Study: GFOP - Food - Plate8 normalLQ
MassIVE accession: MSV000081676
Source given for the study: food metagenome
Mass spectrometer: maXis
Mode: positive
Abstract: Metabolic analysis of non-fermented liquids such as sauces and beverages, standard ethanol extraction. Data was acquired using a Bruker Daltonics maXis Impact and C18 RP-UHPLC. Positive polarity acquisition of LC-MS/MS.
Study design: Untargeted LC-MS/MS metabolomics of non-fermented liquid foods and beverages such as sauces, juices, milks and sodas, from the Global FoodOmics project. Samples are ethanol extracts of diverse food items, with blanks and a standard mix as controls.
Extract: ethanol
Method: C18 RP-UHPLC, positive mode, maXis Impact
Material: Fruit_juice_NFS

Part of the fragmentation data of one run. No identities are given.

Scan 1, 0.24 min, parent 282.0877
85.0299;0.06
86.0623;0.19
87.0467;0.41
104.0715;1.00
127.0413;0.06
143.0185;0.13
144.0334;0.06
155.0207;0.12
161.0320;0.10
173.0267;0.16
183.0495;0.06
185.0314;0.07
192.0500;0.06
216.1236;0.06

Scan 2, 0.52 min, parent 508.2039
120.0817;0.89
121.0851;0.07
131.0483;0.03
149.0588;0.04
166.0872;1.00
167.0898;0.14
303.1018;0.04

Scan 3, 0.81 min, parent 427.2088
117.0339;0.04
144.0807;0.04
145.0295;0.33
146.0375;0.04
146.0623;0.15
149.0564;0.04
159.0921;0.04
177.0559;1.00
178.0577;0.11
188.0714;0.63
189.0743;0.09
205.0981;0.17
243.0476;0.06
248.1332;0.04

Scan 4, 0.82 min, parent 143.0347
125.0249;0.10
143.0338;1.00

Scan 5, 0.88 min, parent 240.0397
68.9986;0.10
111.0071;0.41
115.0047;0.07
115.0397;0.24
120.0084;0.11
129.0191;0.50
133.0504;0.21
139.0029;1.00
140.0056;0.08
143.0040;0.06
157.0140;0.19
157.0504;0.70
158.0542;0.05
177.0084;0.05

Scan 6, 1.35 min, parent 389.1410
117.0379;0.06
145.0286;0.50
146.0327;0.05
149.0539;0.06
163.0421;0.05
177.0556;1.00
178.0569;0.08
230.1414;0.05
355.1811;0.05
387.1667;0.05
389.1398;0.10

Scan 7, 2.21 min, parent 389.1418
133.0648;0.41
143.0634;0.11
145.0311;0.32
147.0459;0.15
161.0601;1.00
163.0372;0.10
177.0546;0.36
193.0871;0.32
211.0923;0.12
211.1318;0.18
389.1449;0.69

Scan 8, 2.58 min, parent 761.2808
193.0863;0.04
389.1421;1.00
390.1447;0.20
391.1524;0.06
395.1312;0.46
396.1397;0.06

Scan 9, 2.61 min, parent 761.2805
161.0618;0.03
193.0861;0.04
327.1400;0.02
389.1434;1.00
390.1462;0.18
391.1473;0.04
395.1317;0.46
396.1332;0.04
397.1437;0.03

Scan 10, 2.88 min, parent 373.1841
117.0353;0.03
145.0282;0.27
147.0451;0.05
177.0551;1.00
178.0579;0.10
195.0656;0.30
371.1733;0.05
373.1844;0.87

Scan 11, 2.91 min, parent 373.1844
117.0350;0.03
145.0289;0.33
146.0326;0.04
147.0424;0.05
149.0593;0.06
163.0370;0.03
177.0560;1.00
178.0579;0.09
195.0662;0.31
196.0695;0.05
215.1457;0.03
237.0302;0.06
371.1668;0.10
373.1829;0.92

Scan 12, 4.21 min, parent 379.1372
177.0565;0.04
185.0443;0.08
201.0533;0.06
202.1076;0.04
216.0749;0.49
217.0840;0.22
348.1111;0.06
379.1386;1.00

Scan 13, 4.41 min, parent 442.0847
193.0482;0.12
203.0359;0.28
247.0179;0.08
261.1451;0.10
439.2305;1.00
440.2320;0.31

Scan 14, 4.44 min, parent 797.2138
109.0274;0.25
127.0403;1.00
145.0492;0.36
187.0607;0.18
203.0348;0.79
253.0722;0.21
271.0808;0.40
289.0923;0.21
311.0554;0.29
313.0934;0.14
397.1118;0.15
415.1279;0.15
794.9555;0.34
795.4617;0.18

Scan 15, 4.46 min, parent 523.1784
153.1295;0.06
161.0613;0.05
177.0575;0.05
191.0359;0.05
203.0358;0.09
215.0368;0.12
216.0751;0.10
329.0840;0.13
333.0662;0.06
379.1386;0.05
461.1777;0.16
463.1597;0.08
487.1817;0.05
523.1766;1.00

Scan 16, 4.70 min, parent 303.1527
182.0744;0.03
191.0759;0.05
200.0844;0.04
209.0901;0.04
218.0986;0.06
221.1025;0.03
226.1234;0.04
227.1091;0.04
250.1025;0.09
256.1023;0.14
265.1087;0.26
288.1453;0.15
294.1484;0.36
303.1532;1.00

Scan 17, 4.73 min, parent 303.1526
179.0596;0.06
200.0844;0.07
207.0750;0.07
211.0892;0.05
218.0984;0.06
227.1074;0.07
250.1055;0.10
256.1068;0.15
265.1082;0.40
279.1417;0.05
288.1461;0.23
294.1460;0.44
295.1524;0.06
303.1520;1.00

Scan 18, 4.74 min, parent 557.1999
145.0510;0.04
177.0565;0.03
203.0381;0.03
303.1525;0.03
377.1385;0.04
395.1470;0.06
557.1977;1.00

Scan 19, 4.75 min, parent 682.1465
127.0381;0.13
193.0503;1.00
194.0533;0.14
203.0342;0.40
285.0288;0.12
332.0651;0.09
341.0681;0.09
411.0598;0.12
427.1725;0.13
495.0806;0.11
547.0779;0.16
586.1287;0.22
586.6210;0.17
682.1462;0.60

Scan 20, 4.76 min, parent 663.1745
109.0280;0.05
127.0385;0.09
145.0525;0.02
193.0501;1.00
194.0538;0.12
195.0580;0.03
203.0338;0.11
253.0698;0.04
271.0823;0.02
622.0275;0.25
623.0320;0.02

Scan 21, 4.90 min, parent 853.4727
203.0311;0.08
225.1245;0.07
243.1346;0.10
853.4708;1.00

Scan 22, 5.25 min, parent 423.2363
137.0595;0.12
138.0628;0.06
203.0526;0.14
226.1794;0.04
421.2161;0.04
423.2339;1.00

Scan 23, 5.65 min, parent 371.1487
137.0633;0.03
147.0441;0.11
159.0470;0.06
203.0341;1.00
204.0381;0.08
329.1909;0.04

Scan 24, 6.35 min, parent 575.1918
135.1197;0.02
147.0445;0.06
153.1268;0.02
155.0105;0.02
159.0449;0.07
175.0410;0.02
202.0242;0.04
203.0344;1.00
204.0374;0.13
220.0364;0.02
311.2575;0.11
312.2624;0.22
313.2678;0.04
355.1509;0.04

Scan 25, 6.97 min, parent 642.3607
122.0604;0.07
152.0705;0.07
188.0927;0.58
189.0982;0.07
206.1055;0.07
220.0370;0.10
294.0725;0.07
339.2894;1.00
340.2932;0.20
540.3080;0.11
558.3170;0.38
559.3278;0.10
588.3378;0.07
606.3461;0.07

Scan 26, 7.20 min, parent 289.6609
107.0518;0.05
117.0344;0.08
137.0594;0.11
141.0909;0.06
143.0521;0.08
145.0278;0.26
149.0597;0.08
151.0765;1.00
152.0789;0.07
177.0544;0.38
184.0759;0.07
203.0704;0.06
241.1231;0.08
256.0016;0.05

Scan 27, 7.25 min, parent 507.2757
95.0876;0.04
104.1081;0.06
125.0016;0.03
135.1181;0.03
137.0604;1.00
138.0638;0.08
139.0702;0.03
155.0106;0.07
173.0225;0.04
179.0725;0.06
184.0734;0.24
265.2557;0.03
339.2898;0.49
340.2969;0.05

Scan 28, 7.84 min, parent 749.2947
203.0336;0.14
224.0081;0.62
225.0165;0.19
242.0193;0.21
336.0944;0.12
346.2474;0.17
347.2576;0.19
377.1376;0.36
378.1431;0.24
395.1447;0.19
547.2637;0.39
548.2745;0.98
549.2796;0.36
749.2911;1.00

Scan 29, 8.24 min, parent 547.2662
125.0582;0.10
134.0712;0.03
175.1100;0.64
176.1148;0.08
177.1258;0.19
193.1216;0.11
219.1358;0.12
287.1994;0.10
288.2032;0.03
345.2400;0.17
346.2486;0.70
347.2511;0.18
348.2571;0.03
547.2673;1.00

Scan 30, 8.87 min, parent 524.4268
184.0757;0.05
203.0527;0.04
327.2242;0.03
372.2668;0.05
373.2777;0.03
386.2860;0.09
387.2936;0.04
440.3282;0.08
522.4122;0.09
522.5966;0.28
524.4267;1.00

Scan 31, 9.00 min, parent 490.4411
338.2828;0.14
350.2783;0.05
352.3037;0.06
378.3194;0.07
406.3515;0.16
407.3405;0.05
488.4246;0.08
490.4418;1.00

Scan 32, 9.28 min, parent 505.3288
257.1914;0.05
281.1136;0.07
365.1035;0.04
505.3285;1.00

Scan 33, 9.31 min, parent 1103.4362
153.1268;0.06
203.0368;0.09
395.1495;0.08
547.2672;0.17
548.2776;0.10
578.1558;0.22
579.1596;0.18
731.2830;0.19
732.2864;0.11
902.4207;0.12
932.3022;0.21
933.3060;0.18
934.3179;0.06
1103.4385;1.00

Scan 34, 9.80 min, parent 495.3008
494.5656;1.00
495.2979;0.32
495.5698;0.42

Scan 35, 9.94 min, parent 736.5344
117.0919;0.02
184.0737;0.06
282.2767;0.02
482.3036;0.02
554.5148;0.03
555.5139;0.01
572.5214;0.02
597.4836;0.01
734.5681;0.01
736.5330;1.00

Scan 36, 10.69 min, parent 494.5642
318.7973;0.05
336.7983;0.06
494.5667;1.00

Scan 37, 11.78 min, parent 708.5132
439.2023;0.07
495.2685;0.62
496.2721;0.14
551.3276;0.91
552.3315;0.37
553.3411;0.06
607.3912;1.00
608.3927;0.38
609.3969;0.10
663.4530;0.91
664.4561;0.45
665.4590;0.12
705.7999;0.03
708.5154;0.07

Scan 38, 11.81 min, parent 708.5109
439.2032;0.09
495.2662;0.63
496.2657;0.16
497.2698;0.04
551.3299;0.95
552.3315;0.29
553.3324;0.07
607.3901;1.00
608.3939;0.39
609.4002;0.09
663.4527;0.82
664.4571;0.46
665.4615;0.10
708.5201;0.03

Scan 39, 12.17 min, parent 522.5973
270.3157;0.04
522.5972;1.00
